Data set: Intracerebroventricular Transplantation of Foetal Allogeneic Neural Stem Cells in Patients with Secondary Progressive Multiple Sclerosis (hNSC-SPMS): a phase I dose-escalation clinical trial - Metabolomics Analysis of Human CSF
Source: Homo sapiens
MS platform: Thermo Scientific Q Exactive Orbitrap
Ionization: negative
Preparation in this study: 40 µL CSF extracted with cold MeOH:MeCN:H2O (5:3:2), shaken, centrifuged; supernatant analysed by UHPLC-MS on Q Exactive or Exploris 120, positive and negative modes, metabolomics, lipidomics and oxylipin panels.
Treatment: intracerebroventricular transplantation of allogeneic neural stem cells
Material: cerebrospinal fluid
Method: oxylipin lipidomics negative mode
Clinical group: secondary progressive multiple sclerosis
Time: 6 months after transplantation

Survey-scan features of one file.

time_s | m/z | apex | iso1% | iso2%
204 | 121.0283 | 1.2e5 | - | -
204 | 173.1174 | 1.1e5 | - | -
204 | 351.0342 | 3.0e5 | - | -
204 | 307.0470 | 1.5e5 | - | -
204 | 384.9498 | 1.4e5 | - | -
204 | 150.9875 | 1.3e5 | - | -
204 | 199.1332 | 1.3e5 | - | -
204 | 192.9802 | 1.3e5 | - | -
204 | 535.0368 | 1.3e5 | - | -
204 | 277.0336 | 1.6e5 | - | -
204 | 301.0229 | 1.3e5 | - | -
204 | 146.9222 | 1.2e5 | - | -
204 | 465.1107 | 8.2e4 | - | -
205 | 158.9775 | 1.9e5 | - | -
205 | 353.0128 | 7.0e4 | - | -
205 | 375.9500 | 6.9e4 | - | -
206 | 118.9255 | 1.1e5 | - | -
206 | 331.9537 | 7.3e4 | - | -
206 | 308.0344 | 6.1e4 | - | -
206 | 363.0426 | 5.6e4 | - | -
206 | 141.0658 | 5.1e4 | - | -
206 | 655.1597 | 2.8e5 | - | -
206 | 373.9530 | 1.5e5 | - | -
206 | 583.1384 | 1.1e5 | 36 | -
206 | 571.1114 | 5.4e4 | - | -
206 | 581.1407 | 2.6e5 | - | -
206 | 499.0899 | 1.3e5 | - | -
206 | 593.1225 | 1.2e5 | 54 | -
206 | 505.9800 | 8.4e4 | - | -
206 | 342.9820 | 8.3e4 | - | -
206 | 145.0494 | 6.1e4 | - | -
206 | 430.0062 | 4.6e4 | - | -
206 | 169.0973 | 4.6e4 | - | -
206 | 185.0422 | 4.5e4 | - | -
206 | 512.2682 | 4.3e4 | - | -
206 | 183.0766 | 3.5e4 | - | -
207 | 223.1183 | 1.2e5 | - | -
207 | 164.9263 | 1.2e5 | - | -
207 | 304.9141 | 4.2e4 | - | -
207 | 175.9586 | 4.0e4 | - | -
207 | 201.1127 | 3.9e4 | - | -
207 | 136.8928 | 3.6e4 | - | -
207 | 113.0230 | 2.8e4 | - | -
207 | 131.0701 | 7.4e4 | - | -
207 | 121.0394 | 6.9e4 | - | -
207 | 382.0024 | 6.4e4 | - | -
207 | 215.0091 | 4.7e4 | - | -
207 | 182.0815 | 4.7e4 | - | -
207 | 159.1016 | 4.2e4 | - | -
207 | 156.9981 | 4.2e4 | - | -
207 | 482.0021 | 3.8e4 | - | -
207 | 144.0443 | 3.7e4 | - | -
207 | 573.9668 | 3.6e4 | - | -
207 | 340.9835 | 3.3e4 | - | -
207 | 285.2067 | 3.0e4 | - | -
207 | 122.0336 | 2.0e4 | - | -
207 | 201.0376 | 6.4e4 | - | -
207 | 573.1087 | 4.7e4 | - | -
207 | 166.0863 | 4.5e4 | - | -
207 | 241.4467 | 4.2e4 | - | -
207 | 123.9007 | 3.7e4 | - | -
207 | 201.0760 | 3.2e4 | - | -
207 | 180.9227 | 3.2e4 | - | -
208 | 240.4473 | 4.8e4 | - | -
208 | 127.0382 | 4.8e4 | - | -
208 | 153.0659 | 3.7e4 | - | -
208 | 160.9977 | 2.3e4 | - | -
208 | 139.0154 | 2.1e4 | - | -
208 | 166.0976 | 1.9e4 | - | -
208 | 243.1602 | 2.1e5 | - | -
208 | 223.6766 | 1.0e5 | - | -
208 | 224.6708 | 5.5e4 | - | -
208 | 239.6697 | 4.0e4 | - | -
208 | 595.1212 | 3.9e4 | - | -
208 | 645.1305 | 3.6e4 | - | -
208 | 552.1485 | 3.2e4 | - | -
208 | 732.1773 | 2.9e4 | - | -
208 | 227.2013 | 2.9e4 | - | -
208 | 319.0338 | 2.7e4 | - | -
208 | 111.0550 | 2.6e4 | - | -
208 | 198.1128 | 2.5e4 | - | -
208 | 125.0595 | 2.5e4 | - | -
208 | 506.9810 | 1.9e4 | - | -
208 | 153.0910 | 1.9e4 | - | -
208 | 103.0386 | 2.2e5 | - | -
208 | 494.1099 | 7.5e4 | 43 | -
208 | 164.8945 | 5.4e4 | - | -
208 | 181.0975 | 4.1e4 | - | -
208 | 216.1235 | 3.5e4 | - | -
208 | 129.9746 | 2.0e4 | - | -
209 | 310.9309 | 3.7e4 | - | -
209 | 117.0179 | 3.4e4 | - | -
209 | 112.9979 | 2.4e4 | - | -
209 | 110.0233 | 2.2e4 | - | -
209 | 285.1263 | 1.1e5 | - | -
209 | 187.0968 | 1.1e5 | - | -
209 | 346.0540 | 8.1e4 | - | -
209 | 134.8934 | 6.2e4 | - | -
209 | 743.1400 | 5.4e4 | - | -
209 | 151.0502 | 4.1e4 | - | -
209 | 269.1510 | 3.1e4 | - | -
209 | 130.0497 | 2.7e4 | - | -
209 | 357.9241 | 2.3e4 | - | -
209 | 226.9969 | 2.2e4 | - | -
209 | 193.0976 | 2.0e4 | - | -
209 | 150.0662 | 8.2e4 | - | -
209 | 357.0140 | 7.9e4 | 24 | -
209 | 149.9358 | 6.4e4 | - | -
209 | 173.0810 | 5.6e4 | - | -
209 | 261.9416 | 4.3e4 | - | -
209 | 223.6813 | 4.1e4 | - | -
209 | 152.9775 | 3.4e4 | - | -
209 | 217.1116 | 3.0e4 | - | -
209 | 145.9296 | 2.8e4 | - | -
209 | 114.9349 | 2.1e4 | - | -
210 | 162.8925 | 1.1e5 | - | -
210 | 118.9255 | 5.4e4 | - | -
210 | 125.0707 | 4.2e4 | - | -
210 | 589.3313 | 2.8e4 | - | -
210 | 683.1720 | 2.4e4 | - | -
210 | 137.0345 | 2.3e4 | - | -
210 | 226.9651 | 2.2e4 | - | -
210 | 129.0180 | 2.1e4 | - | -
210 | 671.0998 | 2.1e4 | - | -
210 | 462.1507 | 2.0e4 | - | -
210 | 122.0598 | 2.0e4 | - | -
210 | 187.1332 | 1.3e5 | 13 | -
210 | 164.0819 | 5.1e4 | - | -
210 | 247.1698 | 4.4e4 | - | -
210 | 255.1217 | 3.5e4 | - | -
210 | 222.6735 | 2.6e4 | - | -
210 | 378.9183 | 2.4e4 | - | -
210 | 197.1172 | 2.4e4 | - | -
210 | 373.0451 | 2.5e5 | 26 | -
210 | 303.9886 | 1.1e5 | - | -
210 | 657.1581 | 1.1e5 | - | -
210 | 178.0977 | 6.3e4 | - | -
210 | 162.0187 | 4.9e4 | - | -
210 | 245.9467 | 3.5e4 | - | -
210 | 144.9223 | 3.3e4 | - | -
210 | 134.8638 | 3.2e4 | - | -
210 | 316.9481 | 2.9e4 | - | -
210 | 646.1314 | 2.6e4 | - | -
210 | 184.9153 | 2.1e4 | - | -
210 | 182.9205 | 1.9e4 | - | -
211 | 147.9201 | 5.9e4 | - | -
211 | 270.2074 | 4.3e4 | - | -
211 | 146.9376 | 4.0e4 | - | -
211 | 118.0578 | 2.1e4 | - | -
211 | 180.9227 | 2.0e4 | - | -
211 | 174.0011 | 1.9e4 | - | -
211 | 178.9769 | 6.1e4 | - | -
211 | 145.0859 | 5.2e4 | - | -
211 | 183.8970 | 2.7e4 | - | -
211 | 318.2647 | 2.5e4 | - | -
211 | 180.9724 | 7.1e4 | - | -
211 | 199.9405 | 4.2e4 | - | -
211 | 134.0348 | 3.9e4 | - | -
211 | 279.9080 | 3.4e4 | - | -
211 | 144.0654 | 2.8e4 | - | -
211 | 161.9611 | 2.5e4 | - | -
211 | 329.9011 | 2.3e4 | - | -
211 | 229.1075 | 2.1e4 | - | -
211 | 170.0814 | 2.0e4 | - | -
212 | 289.9368 | 1.5e5 | - | -
212 | 167.0816 | 3.8e4 | - | -
212 | 221.9828 | 1.9e4 | - | -
212 | 190.9277 | 3.3e4 | - | -
212 | 285.9423 | 2.4e4 | - | -
212 | 235.9257 | 3.8e4 | - | -
212 | 209.1175 | 2.5e4 | - | -
212 | 327.2172 | 2.0e4 | - | -
212 | 659.1570 | 2.0e4 | - | -
213 | 255.1602 | 7.5e4 | - | -
213 | 204.9399 | 3.4e4 | - | -
213 | 239.4424 | 4.2e4 | - | -
213 | 491.1921 | 2.8e4 | - | -
213 | 232.9877 | 2.2e4 | - | -
213 | 376.0244 | 2.8e4 | - | -
213 | 164.9561 | 2.4e4 | - | -
213 | 377.0214 | 2.0e4 | - | -
214 | 118.9255 | 4.9e4 | - | -
214 | 227.1282 | 4.6e4 | - | -
214 | 431.2647 | 3.4e4 | - | -
214 | 179.0817 | 2.0e4 | - | -
214 | 249.9781 | 1.3e5 | - | -
214 | 459.2027 | 4.6e4 | - | -
214 | 255.1347 | 3.0e4 | - | -
214 | 173.0446 | 2.1e4 | - | -
214 | 191.1072 | 4.1e4 | - | -
214 | 309.1706 | 3.3e4 | - | -
214 | 163.0867 | 2.7e4 | - | -
214 | 253.9549 | 2.1e4 | - | -
214 | 102.9319 | 2.0e4 | - | -
215 | 106.0397 | 8.7e4 | - | -
215 | 211.1333 | 6.0e4 | - | -
215 | 505.0928 | 3.8e4 | - | -
215 | 228.0029 | 3.4e4 | - | -
215 | 127.0384 | 2.7e4 | - | -
215 | 405.0895 | 2.6e4 | - | -
